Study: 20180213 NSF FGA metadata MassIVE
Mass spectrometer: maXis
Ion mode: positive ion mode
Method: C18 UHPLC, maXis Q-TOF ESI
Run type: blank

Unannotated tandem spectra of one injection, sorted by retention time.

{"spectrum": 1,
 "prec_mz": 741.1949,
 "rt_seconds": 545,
 "peak_list": [[147.0663, 22], [149.0455, 33], [167.0563, 35], [221.0851, 22], [225.0433, 26], [239.0955, 35], [267.0008, 9], [281.0516, 67], [282.0515, 19], [283.0482, 8], [285.0107, 10], [299.0615, 100], [300.0623, 24], [301.0620, 12], [326.9695, 9], [341.0168, 31], [342.0188, 11], [343.0155, 7], [344.9767, 22], [355.0701, 24], [356.0706, 7], [359.0277, 50], [360.0277, 14], [361.0247, 9], [415.0355, 31], [416.0375, 11], [417.0347, 9], [429.0851, 12]]}

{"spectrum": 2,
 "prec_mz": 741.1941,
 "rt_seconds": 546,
 "peak_list": [[147.0655, 15], [149.0465, 27], [167.0570, 34], [168.0571, 8], [207.0319, 10], [221.0863, 26], [225.0431, 30], [239.0949, 35], [281.0521, 53], [282.0499, 15], [283.0447, 8], [285.0109, 12], [299.0634, 100], [300.0605, 13], [301.0586, 20], [326.9660, 15], [341.0194, 43], [342.0202, 17], [344.9787, 12], [345.9765, 8], [355.0710, 22], [359.0297, 49], [360.0302, 11], [361.0266, 8], [415.0385, 25], [416.0438, 9], [417.0375, 8], [429.0862, 11]]}

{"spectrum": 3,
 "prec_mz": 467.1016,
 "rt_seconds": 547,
 "peak_list": [[171.0026, 10], [207.0258, 7], [207.1145, 6], [207.1387, 5], [218.9976, 8], [225.0467, 8], [282.2879, 8], [285.0267, 6], [362.0300, 6], [465.2370, 9], [467.0984, 100]]}

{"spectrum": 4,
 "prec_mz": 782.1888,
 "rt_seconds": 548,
 "peak_list": [[125.0028, 7], [137.1293, 6], [148.0654, 6], [149.0466, 6], [184.0712, 68], [208.0009, 5], [223.0624, 5], [225.0161, 5], [227.0403, 5], [266.9987, 5], [278.1232, 6], [279.2613, 7], [285.0033, 5], [287.0108, 18], [298.0946, 9], [341.0139, 16], [342.9744, 6], [355.0807, 11], [357.0691, 13], [359.0467, 7], [371.1028, 6], [373.1042, 6], [416.0420, 5], [431.0701, 6], [497.2770, 7], [611.2355, 5], [779.5403, 6], [782.1851, 100]]}

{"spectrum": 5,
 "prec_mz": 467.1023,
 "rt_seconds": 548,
 "peak_list": [[128.0703, 3], [130.0748, 2], [147.1152, 1], [149.0195, 2], [149.0643, 2], [209.0298, 3], [223.0613, 2], [225.0562, 1], [228.0544, 2], [268.9973, 2], [299.0540, 2], [301.0540, 3], [359.0600, 2], [360.0296, 2], [361.0206, 3], [362.0204, 1], [366.8198, 3], [385.2010, 2], [386.3655, 3], [409.0554, 3], [467.1006, 100]]}

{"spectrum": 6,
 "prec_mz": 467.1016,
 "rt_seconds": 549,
 "peak_list": [[123.1218, 7], [147.0650, 6], [170.9000, 4], [190.8967, 2], [225.0513, 4], [226.0437, 3], [266.1105, 4], [267.0215, 3], [285.0322, 3], [291.1658, 4], [297.1298, 3], [309.0344, 3], [319.2909, 4], [326.0118, 3], [326.9872, 2], [327.9810, 3], [329.1530, 3], [342.9867, 6], [347.0075, 3], [361.0217, 5], [362.0434, 2], [435.0796, 2], [446.1548, 3], [447.3039, 4], [467.1071, 100]]}

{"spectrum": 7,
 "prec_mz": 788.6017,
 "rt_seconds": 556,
 "peak_list": [[125.0028, 11], [160.1217, 11], [166.0998, 11], [184.0758, 100], [185.0794, 24], [246.2277, 7], [251.1315, 7], [287.0466, 10], [330.2556, 8], [355.0436, 5], [409.0944, 9], [430.7645, 6], [440.2780, 9], [451.1854, 9], [479.1591, 6], [484.3685, 6], [515.3281, 9], [573.4650, 5], [575.3129, 14], [576.5035, 8], [590.5587, 6], [591.5276, 7], [617.3412, 6], [680.5397, 7], [698.0600, 9], [785.4963, 10], [786.1515, 7], [786.5225, 7]]}

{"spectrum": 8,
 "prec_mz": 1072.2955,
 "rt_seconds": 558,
 "peak_list": [[223.0752, 41], [225.0423, 19], [228.0256, 12], [281.0536, 30], [283.0607, 12], [297.0699, 14], [298.0833, 11], [299.0660, 41], [300.9969, 12], [303.8616, 13], [341.0203, 15], [355.0713, 100], [355.1138, 13], [356.0410, 13], [356.0808, 33], [357.0695, 35], [359.0285, 40], [370.1293, 10], [371.1052, 37], [372.1135, 11], [373.1113, 22], [429.0869, 46], [430.0861, 30], [445.1201, 14], [446.1124, 19], [503.1014, 10], [801.1343, 10], [915.7435, 11]]}

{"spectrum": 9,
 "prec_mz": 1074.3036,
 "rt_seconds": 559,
 "peak_list": [[111.0650, 8], [147.0681, 7], [221.0858, 7], [223.0665, 19], [281.0535, 37], [298.0808, 7], [299.0669, 24], [300.0653, 19], [301.0709, 10], [341.0254, 23], [355.0700, 100], [357.0722, 38], [358.0644, 9], [359.0248, 32], [360.9565, 8], [361.0275, 16], [371.1012, 34], [372.1008, 31], [373.1056, 10], [429.0379, 9], [429.0937, 58], [430.0930, 14], [431.1030, 7], [432.0951, 11], [445.1324, 12], [490.0594, 7], [503.1042, 8], [504.0999, 13]]}

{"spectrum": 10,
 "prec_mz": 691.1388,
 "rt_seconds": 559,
 "peak_list": [[184.1057, 9], [190.8723, 8], [194.1350, 10], [223.0692, 9], [225.0495, 9], [228.1136, 9], [233.1644, 8], [261.1310, 5], [265.1054, 5], [281.0602, 10], [282.0546, 7], [287.1638, 10], [301.0551, 8], [302.0759, 10], [343.0157, 8], [357.0660, 5], [357.8869, 6], [361.0120, 7], [373.0955, 9], [374.1008, 6], [431.0756, 6], [435.1958, 7], [547.4845, 5], [575.5228, 8], [576.4883, 12], [589.4882, 5], [675.6345, 8], [691.1287, 100]]}

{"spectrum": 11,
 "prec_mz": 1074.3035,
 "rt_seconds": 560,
 "peak_list": [[167.0556, 11], [186.0818, 8], [223.0679, 15], [239.0912, 18], [281.0545, 14], [282.0565, 8], [299.0587, 24], [302.0607, 9], [341.0139, 10], [341.0403, 7], [342.0199, 9], [355.0713, 100], [356.0721, 39], [357.0628, 24], [359.0316, 19], [359.1087, 7], [360.0233, 14], [361.0212, 7], [371.1040, 64], [372.1096, 37], [373.1022, 16], [416.0352, 7], [429.0922, 37], [430.0862, 11], [431.0863, 12], [445.1193, 28], [447.1181, 10], [504.1053, 9]]}

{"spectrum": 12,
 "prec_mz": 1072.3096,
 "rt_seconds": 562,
 "peak_list": [[207.0322, 9], [227.0366, 9], [239.1011, 18], [244.9151, 8], [281.0509, 12], [282.0453, 12], [285.0139, 10], [286.0029, 8], [295.1050, 8], [297.0821, 12], [299.0584, 37], [340.9771, 10], [341.0126, 19], [342.0143, 8], [355.0705, 100], [356.0670, 19], [357.0659, 22], [359.0301, 43], [360.0215, 8], [371.1018, 39], [372.1046, 17], [373.0786, 7], [429.0885, 33], [430.0832, 11], [431.0820, 20], [445.1242, 26], [446.1114, 9], [504.1209, 9]]}
